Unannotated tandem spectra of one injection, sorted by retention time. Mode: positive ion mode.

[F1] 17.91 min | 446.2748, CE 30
strong (>30%): 88.112
medium (5-30%): 56.947 75.918 102.128 327.662 344.136

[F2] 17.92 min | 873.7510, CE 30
strong (>30%): 250.253 630.623
medium (5-30%): 184.074 246.876 648.640 680.817 680.962

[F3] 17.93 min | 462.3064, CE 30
strong (>30%): 59.060 88.112 102.128 457.432
medium (5-30%): 52.044 215.856

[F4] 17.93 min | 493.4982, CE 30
strong (>30%): 59.060 71.086 83.085 85.101 97.101 102.127 111.117
medium (5-30%): 82.871 284.903

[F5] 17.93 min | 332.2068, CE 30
strong (>30%): 55.809 55.984 56.751 88.112 140.264 236.851

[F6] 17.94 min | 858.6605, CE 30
strong (>30%): 95.085 109.101 121.102 135.116 149.131 184.072 792.345

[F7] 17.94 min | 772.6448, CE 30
strong (>30%): 184.073
medium (5-30%): 141.827 163.030 273.252 409.042 694.067 750.790

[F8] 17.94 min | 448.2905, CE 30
strong (>30%): 88.112
medium (5-30%): 59.060 97.064 178.938

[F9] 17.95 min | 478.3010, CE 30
strong (>30%): 88.112
weak (<5%): 59.060

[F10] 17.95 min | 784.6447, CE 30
strong (>30%): 184.074 365.304
medium (5-30%): 164.008 540.410

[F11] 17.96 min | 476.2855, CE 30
strong (>30%): 52.981 59.060 88.112 349.770 416.339

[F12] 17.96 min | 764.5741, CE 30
strong (>30%): 102.127
medium (5-30%): 99.439 184.073
weak (<5%): 94.836

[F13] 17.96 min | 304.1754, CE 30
strong (>30%): 65.072 115.745 230.332

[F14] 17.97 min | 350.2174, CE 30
strong (>30%): 107.303 112.354 292.249

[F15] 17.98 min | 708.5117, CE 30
strong (>30%): 495.266 551.329 607.388 663.463
medium (5-30%): 88.112 95.900 154.185 254.238 407.318 408.319 439.205 521.898 603.536 603.656 627.403

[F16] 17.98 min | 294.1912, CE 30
strong (>30%): 112.170 117.493 119.085 122.466 258.122 287.793

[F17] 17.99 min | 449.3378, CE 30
strong (>30%): 59.060 88.112
medium (5-30%): 58.191 69.699 104.784 252.424 320.417 438.211

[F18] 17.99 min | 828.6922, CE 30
strong (>30%): 184.073 250.253
medium (5-30%): 185.077 238.254 268.264 618.630 630.616 632.634
weak (<5%): 460.808 486.495 517.801

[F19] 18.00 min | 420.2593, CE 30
strong (>30%): 59.060 74.096 75.949 88.112 97.065 136.154 154.999

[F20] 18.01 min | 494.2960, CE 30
strong (>30%): 54.910 59.060 88.112 99.044 102.127 138.938 292.893

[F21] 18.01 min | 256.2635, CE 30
strong (>30%): 256.263
medium (5-30%): 67.509 81.220 86.855 97.229 110.302 187.240 199.759

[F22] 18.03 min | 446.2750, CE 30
strong (>30%): 59.060 88.112 102.128
medium (5-30%): 230.871

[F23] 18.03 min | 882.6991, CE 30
strong (>30%): 882.699
medium (5-30%): 98.078 184.074
weak (<5%): 259.200

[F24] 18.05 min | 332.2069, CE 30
strong (>30%): 88.112 89.984 121.927 169.085

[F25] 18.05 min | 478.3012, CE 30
strong (>30%): 88.112

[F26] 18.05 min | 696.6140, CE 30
strong (>30%): 78.909 88.112 215.998

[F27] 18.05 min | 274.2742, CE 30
strong (>30%): 274.274
medium (5-30%): 110.983 127.145 184.169 193.123 236.005

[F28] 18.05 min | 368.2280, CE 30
strong (>30%): 58.891 62.164 88.111

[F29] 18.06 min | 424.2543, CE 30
strong (>30%): 88.112 89.059 133.086 155.949 168.836 169.085 177.798 273.137 339.776

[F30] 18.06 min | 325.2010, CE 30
strong (>30%): 61.017 123.080 129.133 188.838 222.117

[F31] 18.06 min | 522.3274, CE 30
strong (>30%): 66.271 80.908 88.112 110.374 168.364 491.925

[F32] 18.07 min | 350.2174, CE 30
strong (>30%): 67.095 68.459 122.109 154.075 206.560

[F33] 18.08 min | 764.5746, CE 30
strong (>30%): 102.127
weak (<5%): 204.263 439.601 450.614 596.595 728.180

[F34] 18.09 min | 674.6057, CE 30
strong (>30%): 674.606
medium (5-30%): 74.956

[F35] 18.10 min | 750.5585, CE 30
strong (>30%): 88.112
medium (5-30%): 448.347

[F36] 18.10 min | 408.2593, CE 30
strong (>30%): 66.824 97.902 122.810 179.521 189.556 195.122

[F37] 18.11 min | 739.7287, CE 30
strong (>30%): 88.112
weak (<5%): 118.050 140.596 208.819 226.558 227.685

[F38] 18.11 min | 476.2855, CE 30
strong (>30%): 55.932 59.060 87.082 88.112 102.127 123.078 253.123 287.145

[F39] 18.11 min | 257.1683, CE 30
strong (>30%): 257.169
medium (5-30%): 110.027 114.042 173.879 197.869

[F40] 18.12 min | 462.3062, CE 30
strong (>30%): 59.060 88.112 102.128
medium (5-30%): 316.163

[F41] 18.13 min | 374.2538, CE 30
strong (>30%): 59.060 74.096 88.112 102.128 118.122
medium (5-30%): 166.041 237.779

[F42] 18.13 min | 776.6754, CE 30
strong (>30%): 88.112 184.074
medium (5-30%): 133.087 542.926 635.600

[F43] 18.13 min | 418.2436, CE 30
strong (>30%): 74.097 88.112 102.127 110.166
medium (5-30%): 69.641 93.170 166.256

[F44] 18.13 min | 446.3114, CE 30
strong (>30%): 59.060 88.112 102.128
medium (5-30%): 63.706 90.505 105.310 143.332 226.573

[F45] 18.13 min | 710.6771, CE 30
strong (>30%): 88.112 90.090 250.254 421.332

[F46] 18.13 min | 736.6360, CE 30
strong (>30%): 88.113 145.998 662.879 717.224

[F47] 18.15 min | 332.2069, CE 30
strong (>30%): 70.267 80.316 81.941 88.112 145.409

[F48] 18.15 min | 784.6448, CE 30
strong (>30%): 184.074 234.717
medium (5-30%): 160.754 165.528 332.916

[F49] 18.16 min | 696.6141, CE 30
strong (>30%): 80.737 88.112 116.788 402.140

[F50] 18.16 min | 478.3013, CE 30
strong (>30%): 88.112

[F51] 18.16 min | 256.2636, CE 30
strong (>30%): 256.264
medium (5-30%): 125.994 137.847 139.097 221.118 235.030

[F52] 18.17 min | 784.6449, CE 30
strong (>30%): 88.000 145.039 184.074 290.007

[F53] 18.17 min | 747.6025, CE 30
strong (>30%): 81.070 109.101 133.086 158.850 184.073 197.082 198.084 199.086 569.082 594.467

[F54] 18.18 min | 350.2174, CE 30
strong (>30%): 51.259 57.205 63.797 77.518 83.585 91.630 101.060 101.179 132.064 139.954 164.598

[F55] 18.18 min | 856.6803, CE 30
strong (>30%): 184.074 261.303 310.668

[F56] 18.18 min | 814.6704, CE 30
strong (>30%): 88.112 184.073
medium (5-30%): 88.118 102.840 255.564

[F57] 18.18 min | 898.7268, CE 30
strong (>30%): 129.846 184.074 372.087 422.157 898.724

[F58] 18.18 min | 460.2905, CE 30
strong (>30%): 59.060 88.112 102.127 119.085 159.066 383.316
medium (5-30%): 61.988 216.241 270.014

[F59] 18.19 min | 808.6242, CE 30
strong (>30%): 184.072 776.592 808.628
medium (5-30%): 288.362 552.632 600.794

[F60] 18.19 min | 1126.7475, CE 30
strong (>30%): 119.085 133.065
medium (5-30%): 148.825 303.155 635.438

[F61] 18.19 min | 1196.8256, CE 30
strong (>30%): 243.980 325.362

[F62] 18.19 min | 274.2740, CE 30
strong (>30%): 274.274
medium (5-30%): 52.833 81.807 114.211 119.611 125.321 178.664 182.643 193.989 221.117 226.475

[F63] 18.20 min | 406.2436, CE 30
strong (>30%): 88.112 91.969 151.172 163.149

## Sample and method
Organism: Caenorhabditis elegans
Mass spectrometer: Thermo Orbitrap ID-X Tribrid
Genotype: wild type
Medium: NGM plates with OP50, 51 mM NaCl
Method: positive mode lipidomics, C18
Material: whole worms (day 1 adults)
Time: day 1 adult
Sample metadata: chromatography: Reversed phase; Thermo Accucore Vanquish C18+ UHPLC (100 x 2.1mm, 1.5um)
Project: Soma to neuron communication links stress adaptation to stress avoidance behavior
